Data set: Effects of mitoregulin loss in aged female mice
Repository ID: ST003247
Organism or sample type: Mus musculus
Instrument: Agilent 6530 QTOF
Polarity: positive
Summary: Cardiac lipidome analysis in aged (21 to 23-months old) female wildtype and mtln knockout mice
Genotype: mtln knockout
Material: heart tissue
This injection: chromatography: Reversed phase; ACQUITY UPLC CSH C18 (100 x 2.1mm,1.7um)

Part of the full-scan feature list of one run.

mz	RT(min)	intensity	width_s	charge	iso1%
599.392	0.83	8.3e5	9	1	35
300.199	0.83	3.1e5	10	2	34
460.254	0.83	1.1e5	10	1	25
555.364	0.83	5.9e4	9	1	32
278.186	0.83	4.7e4	11	2	34
221.111	0.84	2.1e6	9	1	15
348.211	0.84	4.6e5	9	1	20
504.349	0.84	7.2e4	13	2	58
548.375	0.84	3.6e4	15	2	64
336.569	0.84	3.2e4	14	3	62
238.099	0.85	3.7e5	9	1	13
526.363	0.85	3.3e5	14	2	63
133.076	0.85	1.5e5	11	1	9
1051.715	0.85	3.7e4	11	1	64
567.363	0.85	3.0e4	9	1	34
351.244	0.86	1.2e5	14	3	64
358.258	0.87	4.8e4	11	1	21
463.802	0.87	4.2e4	14	2	58
372.221	0.87	4.0e4	13	2	41
441.789	0.89	6.4e5	10	2	51
882.570	0.89	2.9e5	9	1	49
224.086	0.89	9.7e4	7	1	14
743.433	0.89	8.0e4	11	1	39
165.047	0.89	7.0e4	8	1	10
351.913	0.89	2.6e4	14	-	-
598.382	0.90	6.6e4	20	2	71
294.862	0.90	3.6e4	10	3	64
419.776	0.91	7.2e4	11	2	50
430.244	0.92	3.5e5	9	1	21
462.243	0.92	4.3e4	9	1	28
257.184	0.92	3.4e4	21	-	-
513.354	0.93	8.7e4	15	-	-
399.266	0.93	3.6e4	22	1	12
179.063	0.95	8.0e4	8	1	11
244.191	0.95	4.2e4	10	1	14
226.179	0.95	2.9e4	9	1	17
641.437	0.96	3.8e4	9	1	37
513.811	1.01	7.7e4	18	1	20
655.400	1.01	4.9e4	12	2	72
713.424	1.02	2.8e5	9	1	37
357.216	1.02	7.8e4	9	2	37
205.080	1.03	1.7e6	9	1	13
398.771	1.03	4.1e4	18	1	15
164.040	1.03	3.0e4	9	-	-
583.380	1.04	5.3e5	11	2	68
389.256	1.04	1.4e5	11	3	71
1165.749	1.04	7.2e4	10	1	67
266.157	1.04	2.9e4	6	-	-
605.391	1.04	2.8e4	20	2	69
467.348	1.04	2.7e4	14	1	31
250.178	1.04	2.6e4	9	1	18
228.196	1.05	7.6e4	11	-	-
561.366	1.05	5.3e4	11	2	68
234.178	1.05	3.5e4	14	2	30
698.391	1.06	3.2e4	9	1	46
505.325	1.08	7.8e4	9	1	26
504.329	1.08	7.6e4	18	-	-
252.167	1.08	4.2e4	9	2	33
219.095	1.11	2.6e4	8	1	15
445.638	1.12	9.1e4	14	3	80
667.952	1.12	7.6e4	26	2	83
711.407	1.12	2.7e4	11	1	39
299.121	1.14	6.6e4	8	1	20
462.812	1.14	4.1e4	6	2	55
453.168	1.17	2.5e5	13	1	24
514.318	1.17	5.6e4	37	-	-
472.290	1.17	3.6e4	9	1	32
546.283	1.17	3.4e4	9	-	-
638.289	1.18	3.6e4	11	1	39
650.288	1.18	3.5e4	10	1	42
652.296	1.18	2.8e4	10	1	37
619.284	1.19	8.6e4	8	1	37
635.315	1.21	2.5e4	9	1	43
867.374	1.22	3.5e5	11	1	50
432.239	1.23	6.5e6	13	1	27
415.213	1.23	5.8e6	14	1	27
846.445	1.23	2.0e6	9	1	54
281.138	1.23	8.3e4	14	1	17
488.301	1.23	7.5e4	16	1	31
295.117	1.23	5.3e4	14	1	16
502.318	1.24	7.2e5	14	1	39
516.333	1.24	3.2e5	13	1	32
119.085	1.24	1.3e5	14	1	10
397.201	1.24	5.3e4	14	1	26
851.400	1.25	1.9e5	16	1	50
996.601	1.25	1.0e5	9	1	53
498.805	1.27	1.3e5	12	2	57
375.768	1.36	2.6e4	16	2	51
460.270	1.37	1.3e5	28	1	28
724.969	1.38	1.4e5	15	2	86
786.504	1.38	8.5e4	9	1	44
394.756	1.38	4.0e4	10	2	40
393.756	1.40	9.0e4	10	2	47
483.649	1.41	1.1e5	16	3	85
437.194	1.47	1.1e5	33	1	25
604.402	1.50	2.7e4	10	2	70
334.178	1.53	6.8e4	8	1	18
567.365	1.60	1.2e5	8	1	33
640.395	1.69	1.9e5	9	2	76
427.267	1.69	4.2e4	10	3	78
437.374	1.73	9.0e4	11	1	27
433.178	1.74	5.2e4	8	1	26
450.204	1.74	4.9e4	8	1	26
459.355	1.74	2.9e4	15	-	-
372.311	1.75	4.5e4	9	1	23
540.363	1.79	3.6e4	60	-	-
850.544	1.80	2.2e5	14	1	48
425.776	1.80	1.2e5	13	2	51
568.343	1.87	3.4e4	14	1	33
540.031	1.87	2.7e4	53	-	-
617.357	1.89	9.1e4	8	1	33
535.345	1.91	8.7e4	9	2	63
398.327	1.95	6.1e4	9	1	25
520.339	2.01	8.3e4	9	1	25
578.041	2.06	4.2e4	26	3	101
424.343	2.15	1.4e5	9	1	25
542.426	2.19	2.5e4	11	1	28
498.399	2.20	2.9e4	11	1	28
410.348	2.23	3.5e4	12	1	23
454.374	2.23	3.3e4	12	1	27
609.341	2.37	3.3e4	7	1	36
604.386	2.38	1.6e5	6	1	36
496.341	2.40	7.0e5	8	1	25
518.322	2.40	5.4e4	6	1	24
522.342	2.43	3.2e4	11	-	-
781.984	2.44	6.2e4	10	2	91
521.659	2.44	4.4e4	11	3	92
400.343	2.53	3.3e5	9	1	24
567.365	2.53	3.9e4	12	2	69
564.296	2.54	4.0e4	7	1	35
529.400	2.59	1.4e5	8	1	26
522.354	2.62	4.4e4	9	1	27
450.773	2.62	3.9e4	8	2	54
900.535	2.62	3.3e4	8	1	50
574.320	2.75	7.6e4	7	1	38
676.935	2.75	3.1e4	11	2	80
426.358	2.76	3.1e5	9	1	25
570.457	2.94	2.6e4	15	1	34
482.405	2.95	3.9e4	16	1	29
438.379	2.96	4.4e4	15	1	27
526.432	2.96	3.5e4	16	1	31
394.353	3.02	3.2e4	16	-	-
376.319	3.03	2.7e4	8	-	-
336.326	3.04	3.4e4	9	1	25
439.304	3.09	1.3e5	6	1	23
417.321	3.09	6.2e4	6	1	25
399.311	3.09	5.3e4	6	-	-
434.348	3.09	2.7e4	7	1	27
352.321	3.18	6.8e4	10	1	23
374.303	3.20	3.4e4	11	1	24
548.302	3.36	2.4e5	7	1	33
531.276	3.37	1.9e5	7	1	34
618.380	3.37	1.7e5	7	1	40
632.395	3.37	7.1e4	7	1	40
524.373	3.49	9.6e5	7	1	29
546.354	3.49	1.3e5	6	1	27
380.277	3.56	3.3e4	6	1	24
200.164	3.56	3.2e4	6	1	12
428.374	3.59	9.3e4	7	1	27
592.362	3.59	3.7e4	7	2	72
481.314	3.65	2.2e5	5	1	28
476.358	3.65	1.5e5	5	1	25
459.332	3.65	7.2e4	5	1	27
441.321	3.65	7.0e4	5	1	26
546.433	3.65	2.6e4	5	1	34
724.410	3.68	4.9e4	4	1	42
738.426	3.68	4.1e4	4	1	47
659.287	3.68	2.9e4	4	1	37
654.333	3.69	1.8e5	4	1	34
365.267	3.75	2.6e4	4	1	22
453.320	3.79	1.4e5	5	1	24
448.364	3.79	3.4e4	5	1	25
354.337	3.81	8.1e4	8	1	23
282.279	3.82	4.7e4	6	-	-
336.326	3.84	2.7e4	7	-	-
376.319	3.85	5.7e4	7	1	24
440.412	3.91	1.4e6	6	1	31
509.344	3.97	3.2e4	11	1	31
408.309	4.03	4.3e5	6	1	22
793.629	4.03	1.5e5	4	1	46
193.158	4.03	2.7e4	4	-	-
228.196	4.04	8.2e5	4	1	14
473.432	4.04	3.6e5	4	1	28
771.648	4.04	3.5e5	4	1	47
487.448	4.04	2.0e5	4	1	29
226.181	4.04	1.6e5	6	-	-
244.191	4.04	7.8e4	4	1	14
424.283	4.04	5.0e4	7	1	25
270.243	4.04	5.0e4	4	1	19
431.384	4.04	4.7e4	5	1	28
227.204	4.04	4.3e4	4	-	-
211.169	4.04	3.7e4	4	1	14
459.415	4.04	2.7e4	4	1	29
208.169	4.04	2.5e4	4	-	-
226.179	4.05	1.3e5	5	-	-
518.369	4.05	2.7e4	4	1	32
682.364	4.08	4.1e5	4	1	35
752.441	4.08	9.2e4	4	1	42
766.456	4.08	7.8e4	4	1	47
484.436	4.11	6.1e4	5	-	-
485.434	4.14	2.5e4	12	-	-
228.196	4.16	6.9e5	5	1	13
771.648	4.16	4.7e5	4	1	47
473.432	4.16	3.7e5	5	1	29
244.190	4.16	2.7e5	4	1	14
487.447	4.16	2.0e5	5	1	29
793.629	4.16	1.6e5	5	1	46
226.180	4.16	1.6e5	5	-	-
431.384	4.16	4.9e4	6	-	-
227.188	4.16	3.0e4	4	-	-
211.169	4.16	3.0e4	5	-	-
221.174	4.16	2.9e4	6	-	-
250.178	4.16	2.9e4	8	1	16
459.415	4.16	2.7e4	5	1	29
733.951	4.17	2.8e4	5	2	88
512.396	4.24	3.0e4	5	1	35
421.292	4.27	3.4e4	5	1	24
399.310	4.27	2.7e4	4	1	26
332.293	4.44	3.5e4	5	1	21
310.311	4.45	4.2e5	5	1	20
357.337	4.45	1.7e5	4	1	23
279.305	4.45	1.3e5	4	1	21
379.319	4.45	9.9e4	5	1	23
339.326	4.45	5.6e4	4	1	25
297.315	4.45	5.6e4	4	1	22
619.615	4.46	1.6e5	4	1	42
381.299	4.55	3.0e4	4	1	23
739.607	4.55	2.9e4	4	1	46
359.317	4.55	2.5e4	4	1	22
436.340	4.56	2.7e4	5	1	31
355.285	4.57	3.0e4	4	1	25
336.327	4.59	1.5e5	4	1	23
786.480	4.68	9.5e4	5	1	54
800.495	4.68	3.5e4	5	1	56
716.403	4.69	2.3e5	4	1	50
357.300	4.69	3.9e4	4	1	25
379.282	4.69	3.8e4	4	1	22
391.285	4.72	5.8e4	6	1	26
413.267	4.72	4.0e4	6	1	26
468.443	4.75	9.8e5	5	1	32
371.317	4.77	1.2e5	4	1	23
393.299	4.77	7.1e4	6	1	21
723.589	4.87	9.7e4	5	1	45
362.299	4.87	7.3e4	5	2	47
722.432	4.91	1.6e5	4	1	39
708.417	4.91	1.4e5	4	1	39
638.338	4.91	1.3e5	4	1	34
643.293	4.91	7.3e4	4	1	32
756.505	4.91	4.5e4	4	1	49
621.311	4.91	2.7e4	4	1	37
584.453	5.00	1.0e5	4	1	35
512.468	5.00	4.6e4	5	1	31
407.350	5.00	3.2e4	4	1	29
350.343	5.03	2.8e5	5	1	24
362.299	5.06	6.8e4	6	2	46
723.589	5.07	1.5e5	4	1	43
540.428	5.08	1.6e6	5	1	36
312.326	5.12	3.8e4	4	1	23
649.661	5.14	5.0e4	4	1	46
675.678	5.17	4.7e6	5	1	50
338.343	5.17	4.5e6	5	1	25
360.324	5.17	1.0e5	6	1	23
681.685	5.17	4.9e4	6	1	48
355.368	5.17	2.7e4	5	1	29
697.659	5.19	7.9e4	6	1	48
344.350	5.19	5.3e4	6	1	26
503.889	5.52	6.2e4	5	2	63
801.554	5.60	5.0e4	5	1	58
822.484	5.60	2.9e4	5	1	56
116.143	5.62	3.3e5	62	-	-
102.128	5.66	1.5e6	202	1	8
751.621	5.71	6.4e4	5	1	46
376.315	5.71	4.7e4	6	2	45
828.555	5.72	6.9e4	8	1	52
503.888	5.74	6.4e4	6	2	65
823.606	5.78	1.4e5	5	1	48
412.307	5.78	4.8e4	5	2	56
670.470	5.80	2.4e5	5	1	42
740.548	5.80	1.1e5	5	1	46
754.562	5.80	4.2e4	6	1	50
554.442	5.81	6.0e4	5	1	32
130.159	5.83	3.9e4	92	-	-
696.485	5.89	1.7e5	5	1	43
878.570	5.89	9.9e4	6	1	55
766.563	5.89	8.9e4	5	1	51
612.484	5.90	6.2e4	5	1	37
780.575	5.90	3.2e4	5	1	54
422.399	5.90	3.0e4	5	1	28
778.539	5.96	8.0e4	6	1	49
117.146	5.97	2.7e4	63	-	-
340.358	5.98	3.1e4	5	1	25
366.374	5.99	7.0e4	5	1	27
376.315	5.99	4.5e4	6	2	49
751.621	6.00	8.9e4	6	1	46
701.560	6.00	2.7e4	8	1	42
780.556	6.02	7.3e4	9	1	45
568.460	6.04	1.1e6	6	1	38
854.572	6.07	1.4e5	6	1	52
804.557	6.09	3.9e5	9	1	48
826.538	6.09	5.0e4	7	1	52
880.585	6.13	3.3e4	7	1	58
852.554	6.19	2.1e5	11	1	51
830.573	6.23	1.1e7	6	1	55
830.797	6.23	7.0e5	4	1	52
1660.136	6.23	4.2e5	5	1	109
832.937	6.23	4.0e4	6	-	-
762.511	6.25	1.1e5	5	1	45
730.539	6.26	5.9e4	6	1	44
689.560	6.28	4.7e4	6	1	42
858.485	6.34	1.8e5	6	1	63
928.562	6.34	1.0e5	6	1	69
942.577	6.34	3.9e4	6	1	71
553.896	6.35	3.7e4	5	2	70
814.538	6.35	2.9e4	5	1	54
792.557	6.36	3.1e5	7	1	48
645.478	6.36	2.6e4	6	2	75
756.556	6.41	3.1e5	11	1	43
517.904	6.41	2.7e4	6	2	70
788.526	6.42	1.3e6	5	1	51
790.549	6.42	2.0e5	6	-	-
791.565	6.42	5.5e4	6	-	-
1576.040	6.42	5.0e4	4	1	99
810.514	6.42	5.0e4	7	1	47
806.573	6.43	2.5e6	6	1	52
780.557	6.43	6.4e5	6	1	48
856.587	6.43	1.6e5	6	1	52
1594.086	6.43	3.4e4	4	1	102
828.553	6.45	6.6e4	9	1	51
832.587	6.48	3.6e5	6	1	47
818.572	6.49	1.9e5	7	1	48
764.547	6.51	7.0e4	7	1	43
814.574	6.55	9.7e4	7	1	51
782.573	6.56	1.8e6	6	1	49
804.553	6.56	1.3e5	7	1	47
768.573	6.60	1.3e5	4	1	47
698.501	6.61	1.8e5	5	1	45
816.585	6.64	3.6e4	11	1	49
725.557	6.67	6.1e4	3	1	42
517.904	6.67	2.7e4	4	2	70
744.555	6.68	6.0e4	4	1	45
794.570	6.68	5.3e4	6	1	47
776.547	6.68	4.6e4	5	1	55
822.600	6.68	2.6e4	4	1	53
703.578	6.69	1.5e6	6	1	46
790.555	6.69	5.2e4	6	-	-
759.587	6.69	4.1e4	4	1	42
1509.137	6.70	9.1e4	5	1	97
806.574	6.75	2.2e7	9	1	58
1612.137	6.75	1.9e6	7	1	104
808.802	6.75	2.1e5	9	-	-
808.940	6.75	9.0e4	9	-	-
806.788	6.76	1.6e6	9	-	-
740.525	6.79	2.8e4	6	1	42
772.531	6.80	2.0e5	5	1	46
1578.092	6.80	3.5e4	6	1	98
706.542	6.81	1.2e5	7	1	41
738.649	6.83	2.0e5	8	1	42
1638.150	6.84	4.0e5	6	1	106
1664.162	6.86	9.3e4	5	1	113
832.589	6.87	5.3e6	6	1	54
828.554	6.87	1.7e5	6	1	48
854.569	6.88	1.2e5	5	1	50
770.570	6.88	3.6e4	8	1	46
102.128	6.89	8.2e5	7	1	8
116.143	6.89	1.9e5	7	1	8
729.592	6.89	1.6e5	6	1	43
118.122	6.89	3.6e4	7	1	6
836.550	6.90	2.8e5	5	1	49
732.556	6.92	5.5e5	6	1	43
369.352	6.92	4.8e4	5	1	29
604.370	6.93	1.1e5	6	1	50
1588.131	6.93	6.6e4	5	1	101
587.343	6.93	6.6e4	6	1	50
427.251	6.93	6.0e4	6	1	35
804.555	6.93	4.8e4	8	1	50
904.592	6.94	1.9e5	6	1	50
1570.086	6.94	3.6e4	6	1	95
887.564	6.94	3.4e4	6	1	50
858.601	6.95	7.5e4	8	1	55
782.572	6.97	1.2e7	8	1	51
764.525	6.97	5.0e6	7	1	49
782.787	6.97	7.5e5	6	1	48
1564.135	6.97	3.9e5	6	1	99
1546.088	6.97	3.8e5	6	1	97
1528.041	6.97	3.6e5	6	1	98
786.570	6.97	5.5e4	6	-	-
784.928	6.97	3.8e4	7	-	-
766.745	6.97	3.0e4	4	-	-
1590.147	7.01	1.5e5	6	1	94
808.588	7.03	4.2e6	7	1	52
1572.108	7.03	1.5e5	6	1	99
1554.059	7.03	1.3e5	5	1	101
1616.161	7.03	3.8e4	6	1	95
810.811	7.03	2.7e4	4	-	-
705.591	7.05	1.0e5	6	1	42
1598.134	7.06	1.0e5	6	1	99
1582.101	7.07	1.1e5	6	-	-
790.565	7.08	5.6e6	6	1	52
1567.153	7.08	8.3e4	6	-	-
1540.119	7.08	7.2e4	6	1	82
